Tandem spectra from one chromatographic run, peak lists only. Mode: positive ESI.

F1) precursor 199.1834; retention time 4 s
75.1010  76
79.0555  61
81.0713  193
83.0869  251
85.0659  88
93.0711  104
95.0506  99
95.0865  161
97.1023  90
100.0772  683
107.0864  98
109.1028  66
111.0815  70
111.1182  196
114.0568  250
121.1027  224
126.9732  60
139.0766  47
140.0484  113
140.9530  74
144.9841  87
163.1500  89
169.0513  100
181.0878  86
181.1599  61
194.9015  53
199.1811  1000

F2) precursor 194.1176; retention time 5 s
81.0713  30
82.9609  26
89.0611  202
95.0869  40
100.0261  124
102.1235  29
102.9491  31
107.0867  49
118.0364  46
123.8697  28
133.0883  38
135.0442  428
135.0813  46
138.0676  109
149.9631  114
151.0994  47
170.9743  48
172.9552  37
172.9796  52
188.9267  138
194.1205  1000

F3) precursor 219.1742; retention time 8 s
107.0871  24
111.0820  25
118.0875  23
119.0871  103
123.0815  29
133.1025  24
137.0614  27
161.0980  96
161.1339  24
165.0550  28
165.0922  36
179.0945  33
193.1602  55
203.1435  172
205.1615  108
219.1778  1000

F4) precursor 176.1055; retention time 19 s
82.0531  256
83.0616  75
86.0247  34
88.0230  174
93.0459  65
94.0530  163
95.0617  106
108.0688  137
134.0729  353
135.0792  1000
136.0652  25
136.0845  85
149.0972  27
153.0913  61
161.0843  70
176.1055  581

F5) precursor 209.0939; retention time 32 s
84.0450  32
86.0977  21
86.9738  30
94.0666  43
99.0445  25
120.0825  27
121.0399  95
121.0650  32
121.0857  31
139.0520  40
143.9978  86
146.0598  20
149.0617  45
151.0389  26
162.0106  30
165.0092  20
166.0175  31
167.0725  70
177.0571  52
181.0987  44
183.0164  22
186.9908  20
191.0815  1000
192.0677  45
192.0872  137
192.1044  82
192.1382  40
203.9383  33
205.0049  28
209.0925  228

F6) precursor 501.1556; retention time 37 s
86.0977  22
110.0726  14
120.0810  186
121.0865  14
140.0698  57
166.0860  177
206.0569  21
207.0634  18
210.0534  14
309.2171  12
317.0843  172
318.0897  22
318.6678  14
338.1329  61
369.1186  23
427.9922  12
501.1578  1000

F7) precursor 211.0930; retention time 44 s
84.0458  74
90.9490  60
93.0715  72
95.0506  104
95.0870  73
107.0868  63
109.0664  88
113.9640  196
120.0823  58
121.0665  73
123.0456  71
125.0601  106
131.9760  116
135.0819  61
137.0615  74
142.9823  128
147.0935  57
149.0619  186
151.0391  97
151.0768  60
152.1091  63
153.0544  92
153.0932  58
165.0572  67
166.0884  74
167.0726  1000
168.0131  71
168.0763  88
181.0883  83
184.9955  57
188.9263  70
188.9893  72
189.0098  95
193.0878  85
195.0670  67
207.0208  58

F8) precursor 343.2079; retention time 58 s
125.0977  68
136.0758  130
140.0699  65
143.1085  44
181.0520  105
183.0763  34
183.0991  1000
184.1026  94
185.0138  29
203.0258  142
215.0401  71
217.0764  27
221.0330  87
327.1168  95

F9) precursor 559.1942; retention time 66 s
146.0600  233
188.0706  1000
189.0740  146
205.0971  337
206.1036  56
447.1422  20

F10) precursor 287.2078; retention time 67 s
84.0818  32
86.0977  92
99.0454  37
111.0453  33
112.0882  41
114.1042  94
116.0721  87
123.0458  78
130.0885  37
130.0990  139
135.0458  110
139.0406  97
158.0948  100
158.9754  32
163.0408  87
175.1212  62
181.9926  92
182.1541  466
183.1600  86
184.1699  209
185.1750  32
192.0352  37
200.9840  141
212.0732  63
215.0522  34
217.0681  90
226.8964  40
228.1592  149
230.0848  90
252.1726  37
261.0544  761
265.0049  48
270.1848  78
271.1232  107
279.0648  318
287.2074  1000

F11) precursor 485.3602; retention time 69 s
84.0818  32
102.0917  970
123.1177  72
128.1089  25
132.9634  25
139.0511  25
140.0681  297
141.0738  25
163.0403  28
184.1696  291
188.0723  47
202.1084  33
299.0130  32
302.2011  115
336.2746  23
485.3584  1000

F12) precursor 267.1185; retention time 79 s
84.0820  46
95.0867  61
96.0455  61
99.0454  42
107.0504  51
109.0658  40
109.1023  38
110.0726  60
111.0815  49
113.9652  495
120.0818  57
121.0415  40
123.0456  58
131.9757  196
136.0635  58
136.0765  39
139.0515  126
151.0765  44
173.0979  45
199.0297  57
207.0650  491
207.1025  119
208.0707  122
209.0600  122
209.0820  249
216.8906  267
227.0026  43
234.9039  123
244.8858  455
244.9110  44
245.0103  1000
246.0144  48
249.1128  39
251.0919  49
251.1293  92
263.0241  151

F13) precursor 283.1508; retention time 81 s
81.0712  7
84.0456  6
84.0819  7
86.0976  9
89.0611  31
95.0502  8
95.0865  6
99.0451  12
109.0661  11
110.0728  10
119.0865  6
121.0663  7
121.1020  7
123.0452  7
123.0820  9
125.0972  7
127.0765  8
133.0875  26
151.0765  6
152.0591  7
159.0810  6
161.0981  9
165.0926  7
177.1153  6
183.1024  9
189.0929  6
202.1106  40
223.0957  6
225.0769  10
225.1138  33
238.1103  6
239.1273  8
239.1486  55
265.1436  16
267.1243  9
283.1511  1000

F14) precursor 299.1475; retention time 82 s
83.0503  14
84.0817  14
85.0658  14
86.0977  77
87.0454  21
89.0611  25
95.0502  17
99.0453  26
102.0923  16
109.0658  15
110.0730  14
116.0720  53
123.0813  15
129.1032  17
139.0400  23
151.0407  20
151.0767  15
153.0929  20
165.0924  16
176.0640  13
183.1031  23
227.1775  21
229.0189  16
231.0327  20
251.1295  59
257.0488  18
269.1819  14
281.1115  25
281.1412  109
283.1780  20
299.1461  1000

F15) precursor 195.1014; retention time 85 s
79.0556  64
81.0712  61
84.0814  86
86.0977  75
89.0603  141
93.0713  94
95.0505  86
99.0455  110
105.0713  83
107.0507  62
107.0858  321
109.0651  110
109.9602  80
113.9639  110
121.0665  65
121.1014  105
123.0820  63
124.0407  60
131.0856  152
131.9760  64
133.1030  77
135.0442  279
135.0806  231
137.0598  130
138.0679  68
139.1247  61
149.0962  327
149.9633  64
151.0754  120
153.0911  102
169.1337  124
172.9547  79
172.9797  61
177.0908  294
179.0689  150
195.1037  1000

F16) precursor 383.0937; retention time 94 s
84.0455  24
86.0975  25
96.0444  19
110.0722  29
110.0978  18
113.0579  16
120.0818  30
121.0403  24
123.0456  29
127.0403  18
136.0770  19
140.0684  318
144.0668  34
163.0400  62
166.0898  18
173.0943  23
183.1132  146
184.0758  26
189.0893  35
221.0812  22
234.1275  95
252.1339  386
253.1411  25
383.0930  1000

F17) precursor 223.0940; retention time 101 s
81.0712  19
85.0653  24
93.0703  29
95.0496  43
95.0869  17
97.0663  23
99.0444  51
105.0713  17
107.0871  24
109.0663  29
113.9641  23
119.0859  28
121.0664  28
123.0455  19
123.0821  25
125.0613  18
137.0598  26
137.0979  18
141.9605  19
147.0825  23
149.0961  35
155.9747  54
156.9841  23
159.9713  25
161.0957  30
163.0773  17
163.1138  19
165.0567  21
165.0909  35
177.9565  38
200.9753  52
201.0462  18
205.1254  17
207.1033  35
207.1377  43
223.0940  1000

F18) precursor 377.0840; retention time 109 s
83.0506  7
85.0295  15
86.0979  26
110.0721  11
123.0454  12
123.0812  6
126.8887  6
129.1040  7
137.0607  16
139.0398  9
163.0390  91
167.0716  11
179.0333  12
181.0510  8
185.0215  50
185.0809  53
197.0421  73
199.1345  13
201.1263  15
215.0525  135
227.0715  7
244.1229  34
245.1234  9
280.2472  7
313.1107  10
318.2297  26
319.1399  14
331.0844  11
352.1830  8
359.0729  59
360.0818  9
377.0845  1000

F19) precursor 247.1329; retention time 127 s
93.0703  169
95.0496  560
105.0702  289
107.0859  159
111.0444  168
119.0858  407
123.0806  677
124.0872  308
131.0856  412
135.0805  213
143.0857  238
145.0651  156
145.1012  418
147.0806  162
149.0963  208
157.1013  151
158.0728  157
159.0805  672
159.1167  241
161.0961  206
171.0803  153
171.1169  221
172.0881  199
173.0961  199
173.1326  231
183.1196  211
187.0755  268
187.1116  347
188.1286  204
189.0911  348
199.1117  1000
200.1179  199
201.1277  296
211.1120  452
217.1223  321
229.1226  402

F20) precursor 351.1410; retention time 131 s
83.0503  346
84.0819  345
86.0976  646
87.0454  254
95.0507  647
95.0869  237
99.0455  665
105.0711  232
107.0503  288
107.0865  431
109.0663  713
110.0727  314
120.0818  461
123.0456  626
123.0813  490
136.0770  489
139.0513  224
139.0768  229
144.1037  838
151.0774  262
153.0929  266
159.1154  664
163.0766  331
165.0927  238
175.1140  224
179.0365  335
181.0511  273
182.0826  265
193.0647  307
250.0781  1000
270.1497  226
293.1418  846
333.1718  298
334.1719  242
335.1524  687
335.1873  579

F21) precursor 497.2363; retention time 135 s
86.0977  9
137.0597  80
140.0683  13
163.0408  10
167.0720  7
181.0519  10
185.0829  8
195.1004  5
267.1606  12
271.0960  45
337.1449  8
497.2355  1000

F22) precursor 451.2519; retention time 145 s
86.0978  8
114.0928  7
120.0822  8
123.0454  10
137.0602  12
151.0407  8
155.0704  19
163.0392  13
167.0361  7
167.0719  7
181.0494  16
209.0835  8
209.1676  10
219.1037  6
227.0910  15
271.1344  6
322.2491  15
389.0548  7
435.2471  8
435.3334  23
451.2512  1000

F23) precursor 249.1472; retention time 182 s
81.0705  46
85.0653  58
93.0704  52
95.0497  37
95.0860  51
99.0445  61
105.0702  48
107.0858  54
109.0664  52
119.0859  45
121.0652  35
121.1028  38
123.0807  47
131.0872  78
133.1030  45
135.0821  49
145.1011  63
147.0802  36
147.1186  42
149.0960  34
159.0806  43
161.0961  39
163.1115  36
171.1166  45
173.0959  57
175.1121  30
187.0752  49
189.0936  39
189.1274  34
191.1062  65
191.1459  28
215.1431  30
231.1018  29
231.1377  50
233.1533  46
249.1501  1000

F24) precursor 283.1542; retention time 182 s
81.0704  234
83.0497  169
93.0713  244
95.0496  306
95.0860  288
97.0652  232
99.0445  864
101.0601  372
107.0859  278
109.0663  184
109.1015  201
111.0807  174
119.0857  193
121.0299  199
121.0664  146
121.1013  198
123.0806  179
125.0601  153
125.0963  191
135.1169  157
137.0960  324
145.1011  185
149.0981  145
155.1066  178
161.0982  168
163.1117  300
205.1221  502
223.1326  736
227.1314  174
247.1326  597
248.1400  156
253.1068  251
261.0416  154
265.1431  1000
266.1505  217
283.1571  945

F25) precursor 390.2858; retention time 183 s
85.0653  21
86.0979  37
95.0496  25
99.0444  51
107.0860  29
109.0650  33
120.0809  46
121.1030  23
123.0821  32
125.0963  39
127.0754  29
143.1086  27
149.0233  1000
150.0267  51
153.0910  21
163.1116  23
167.0339  117
167.0702  31
291.1948  38
309.2056  46
327.2168  27
333.1674  23

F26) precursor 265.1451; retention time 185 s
81.0705  139
93.0704  171
95.0496  190
95.0859  168
99.0445  360
105.0702  119
107.0858  162
109.0650  169
109.1027  110
111.0807  154
119.0858  124
121.0649  174
121.1014  153
123.0806  234
125.0978  104
131.0854  128
133.1015  111
135.0808  137
139.0755  110
145.1012  119
149.0962  180
151.0753  136
161.0960  154
165.0909  112
167.1066  113
189.1144  112
191.1064  157
205.0889  151
205.1252  154
209.1172  128
231.1380  143
233.1148  209
247.1384  162
249.1120  178
249.1479  218
265.1412  1000

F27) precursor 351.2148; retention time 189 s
81.0704  373
83.0497  362
93.0703  460
95.0506  380
95.0859  388
97.0652  365
99.0444  829
99.0809  327
101.0600  298
107.0859  556
109.0650  704
119.0871  322
121.0648  324
121.1014  410
123.0806  699
125.0613  288
125.0977  506
127.0769  332
133.1028  314
135.0804  510
145.1011  436
149.0958  376
151.0752  305
151.1116  309
153.0931  496
163.1115  369
165.0910  384
167.1065  323
183.1015  418
195.1011  379
235.0973  289
251.1292  550
293.1774  1000
315.1955  294
333.2105  792
335.1886  302

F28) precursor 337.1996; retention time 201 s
81.0705  46
83.0497  29
85.0662  26
93.0704  49
95.0496  39
95.0860  40
99.0445  56
105.0714  28
107.0506  27
107.0860  52
109.0652  62
111.0807  34
119.0858  32
121.0648  31
121.1031  30
123.0821  42
125.0600  31
125.0964  57
127.1135  27
133.1012  29
135.0806  33
137.0612  24
137.0961  35
145.1012  33
149.0598  39
149.0961  36
153.0911  34
163.1141  27
165.0932  27
167.1089  26
176.0712  31
207.0997  29
265.1417  39
279.1623  34
319.1937  28
337.1982  1000

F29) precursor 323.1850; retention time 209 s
81.0705  162
83.0505  164
85.0654  125
86.0970  152
91.0547  174
93.0703  195
95.0506  199
95.0860  221
97.0652  159
99.0445  273
107.0860  198
109.0651  253
109.1016  140
111.0808  183
119.0858  167
121.0648  138
121.1018  118
123.0807  239
125.0615  113
125.0963  196
133.1013  111
135.0806  291
137.0598  120
137.0978  125
139.0753  132
145.1031  120
149.0961  190
151.0753  114
153.0911  186
155.1065  146
161.0962  130
165.0907  111
289.1842  125
305.1788  161
307.1950  126
323.1884  1000

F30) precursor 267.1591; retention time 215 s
81.0704  624
85.0653  315
93.0704  518
95.0496  282
95.0860  460
97.0652  399
99.0445  497
99.0810  267
105.0713  265
107.0859  566
109.0663  364
109.1016  287
111.0820  393
119.0858  291
121.1014  492
123.0807  429
125.0963  246
127.1134  438
131.0856  331
133.1012  261
135.0822  219
135.1167  252
139.1118  301
147.1166  267
149.0962  326
155.1065  391
159.1189  263
163.1115  327
165.1296  299
167.1090  257
209.1174  307
231.1379  232
233.1537  257
249.1483  354
251.1635  289
267.1617  1000

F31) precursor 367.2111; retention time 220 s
81.0704  45
83.0498  49
85.0661  34
93.0704  55
95.0497  51
95.0862  65
97.0661  35
99.0445  84
101.0600  77
107.0859  65
109.0650  59
109.1028  34
111.0808  57
119.0860  38
121.1029  40
123.0439  44
123.0806  50
125.0979  42
133.1015  46
135.0820  45
137.0962  53
145.1031  37
149.0980  35
151.1119  41
161.0981  35
163.1138  42
165.0912  47
167.1066  38
183.1012  36
209.1202  40
211.0976  38
249.1511  41
251.1259  45
267.1575  55
349.2046  48
367.2153  1000

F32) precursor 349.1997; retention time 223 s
81.0705  17
85.0661  17
93.0703  20
95.0497  18
95.0860  21
99.0445  46
107.0858  26
109.0652  33
111.0821  19
119.0858  19
121.1015  25
123.0821  31
125.0615  17
125.0962  43
127.0754  15
133.1029  16
135.0804  19
139.0754  16
145.1013  17
147.1168  18
149.0963  26
153.0930  15
163.0768  15
163.1121  16
165.0913  16
167.1066  16
183.1019  29
189.1302  25
195.1014  19
209.1166  26
251.1257  36
293.1796  26
315.2005  29
331.1897  20
333.2115  45
349.1983  1000

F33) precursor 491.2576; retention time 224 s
79.0556  302
81.0712  391
83.0499  494
85.0662  419
89.0603  984
93.0713  357
95.0497  530
95.0861  482
97.0662  358
99.0445  653
105.0715  345
107.0872  488
109.0664  527
109.1028  415
111.0819  357
121.1029  421
123.0820  485
125.0962  952
127.0771  386
133.0860  533
135.0821  349
137.0616  465
145.1030  353
149.0982  509
153.0932  341
163.1139  341
165.0910  1000
167.0718  314
167.1089  396
184.1694  644
213.1154  416
227.1309  462
335.1829  939
447.3541  311
457.2521  387
475.2730  293

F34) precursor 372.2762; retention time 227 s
81.0706  734
83.0869  397
93.0713  724
95.0497  620
95.0861  665
97.0661  364
97.1026  340
99.0456  979
99.0818  359
105.0715  336
107.0859  975
109.0663  413
109.1028  550
111.0819  344
119.0857  485
121.1015  542
123.0808  624
125.0977  877
127.1134  374
133.1012  458
137.0600  451
137.0977  322
149.0980  352
151.0409  341
151.0770  308
151.1134  374
155.1065  539
165.0914  483
167.0726  322
167.1089  1000
227.1677  373
275.2044  336
291.2003  356
293.2156  335
309.2118  614
311.2269  323

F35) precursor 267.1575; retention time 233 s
81.0704  135
85.0652  82
93.0703  130
95.0496  83
95.0859  136
97.0663  93
99.0455  137
99.0818  62
105.0714  61
107.0870  127
109.0651  99
109.1027  94
111.0806  84
119.0858  77
121.1028  93
123.0821  114
125.0615  68
125.0977  87
133.1014  97
135.1168  72
137.0966  59
147.1169  65
149.0963  84
149.1345  64
165.0932  60
167.1068  67
183.1039  81
191.1067  77
209.1173  162
231.1383  92
233.1533  69
245.0476  115
249.1480  86
249.1845  82
250.1507  69
267.1613  1000

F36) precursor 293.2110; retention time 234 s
79.0548  340
81.0705  833
85.0654  382
93.0704  756
95.0506  384
95.0860  847
99.0445  706
99.0809  513
105.0703  498
107.0859  1000
109.0652  481
109.1015  568
119.0858  542
121.1028  562
123.0807  611
123.1184  407
125.0963  528
127.1118  531
131.0857  355
133.1012  515
135.0821  402
135.1168  362
137.0963  439
145.1011  417
147.0443  424
147.1169  515
149.0962  516
151.1137  697
155.1088  459
159.1168  346
163.1117  379
206.1543  376
275.1685  367
275.2048  893
276.2368  407
277.2206  537

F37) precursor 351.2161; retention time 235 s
81.0705  59
83.0505  39
85.0662  38
93.0704  96
95.0495  48
95.0860  72
97.0664  37
99.0444  95
99.0810  52
105.0705  44
107.0871  56
109.0664  65
109.1028  48
111.0806  52
119.0859  41
121.1014  58
123.0821  69
125.0611  36
125.0964  78
127.0771  36
127.1120  39
133.1013  52
135.0810  43
137.0979  42
145.1030  36
147.1187  38
149.0965  51
153.0908  40
163.1115  43
165.0909  41
167.1090  41
183.1378  41
209.1172  43
293.1779  35
333.2106  58
351.2144  1000

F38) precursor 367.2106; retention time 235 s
79.0556  101
81.0704  169
83.0869  96
85.0661  90
93.0705  143
95.0499  125
95.0859  209
97.0653  111
99.0445  273
107.0858  232
109.0651  212
109.1015  138
111.0807  144
119.0859  122
121.1029  130
123.0806  119
125.0979  139
133.1030  107
135.0822  119
137.0615  97
137.0978  89
145.1030  108
149.0962  113
151.1137  126
153.0931  101
163.1141  93
165.0933  93
167.1089  105
179.1090  91
183.1380  199
249.1507  111
251.1256  216
275.2050  101
335.0908  135
349.2008  164
367.2086  1000

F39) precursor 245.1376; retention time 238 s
79.0556  76
81.0704  116
83.0505  27
83.0861  233
85.0661  31
91.0555  24
93.0713  60
95.0868  27
97.1016  798
98.1060  58
107.0859  204
108.0903  26
109.1016  76
111.0821  28
117.0716  35
124.0870  406
125.0962  1000
126.0995  101
135.0806  108
143.1085  56
153.0909  87
171.1015  161
189.1120  880
190.1153  123
226.1836  28
227.1090  63
227.1313  112

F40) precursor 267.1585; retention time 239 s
81.0705  161
85.0654  85
93.0703  121
95.0506  63
95.0870  161
97.0653  77
99.0445  167
99.0808  149
105.0714  65
107.0860  164
109.0286  118
109.0651  115
109.1013  100
111.0443  71
111.0808  103
119.0871  78
121.1014  116
123.0805  121
125.0614  61
125.0965  123
133.1028  87
135.0822  78
135.1167  78
139.1118  99
147.1170  79
149.0982  84
151.1136  67
163.1135  64
167.1069  94
191.1066  116
205.1256  63
209.1176  194
231.1372  106
249.1483  163
249.1842  76
267.1613  1000

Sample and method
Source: Homo sapiens
Acquired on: Q Exactive
Preparation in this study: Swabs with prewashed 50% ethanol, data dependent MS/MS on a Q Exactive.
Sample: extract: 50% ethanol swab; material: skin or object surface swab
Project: MS Group 4 Person 4.1 through 4.4
